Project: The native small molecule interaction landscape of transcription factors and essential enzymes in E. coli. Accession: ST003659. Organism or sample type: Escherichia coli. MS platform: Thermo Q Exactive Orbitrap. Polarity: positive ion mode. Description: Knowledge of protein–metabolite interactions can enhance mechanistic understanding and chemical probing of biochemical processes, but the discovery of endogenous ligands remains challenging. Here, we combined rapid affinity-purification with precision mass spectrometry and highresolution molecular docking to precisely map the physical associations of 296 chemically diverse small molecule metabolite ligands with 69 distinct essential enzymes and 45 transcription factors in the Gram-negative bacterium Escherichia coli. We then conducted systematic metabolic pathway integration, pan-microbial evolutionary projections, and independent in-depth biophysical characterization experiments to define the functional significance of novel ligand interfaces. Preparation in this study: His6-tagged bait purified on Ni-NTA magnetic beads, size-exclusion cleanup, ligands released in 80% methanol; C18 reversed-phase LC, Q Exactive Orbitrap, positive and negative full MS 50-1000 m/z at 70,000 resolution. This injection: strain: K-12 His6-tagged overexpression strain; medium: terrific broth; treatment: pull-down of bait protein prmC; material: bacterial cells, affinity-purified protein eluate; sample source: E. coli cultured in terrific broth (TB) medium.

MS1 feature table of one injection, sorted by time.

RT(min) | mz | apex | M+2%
6.65 | 362.152 | 5.1e4 | -
6.69 | 401.108 | 8.0e4 | -
6.71 | 483.381 | 7.6e4 | -
6.71 | 362.133 | 7.0e4 | -
6.75 | 255.219 | 8.3e4 | -
6.79 | 180.101 | 7.9e4 | -
6.81 | 118.225 | 9.0e4 | -
6.90 | 293.243 | 8.6e4 | -
6.90 | 594.375 | 7.9e4 | -
6.92 | 156.078 | 6.7e4 | -
6.94 | 118.082 | 8.9e4 | -
6.94 | 241.230 | 6.8e4 | -
6.96 | 368.151 | 7.1e4 | -
6.98 | 118.020 | 7.9e4 | -
7.02 | 362.133 | 8.5e4 | -
7.10 | 381.127 | 9.3e4 | -
7.16 | 359.134 | 8.6e4 | -
7.30 | 754.485 | 1.0e5 | -
7.32 | 240.221 | 9.6e4 | -
7.36 | 1377.015 | 8.5e4 | -
7.42 | 152.070 | 7.4e4 | -
7.46 | 265.135 | 8.8e4 | -
7.48 | 186.110 | 9.4e4 | -
7.82 | 524.378 | 9.3e4 | -
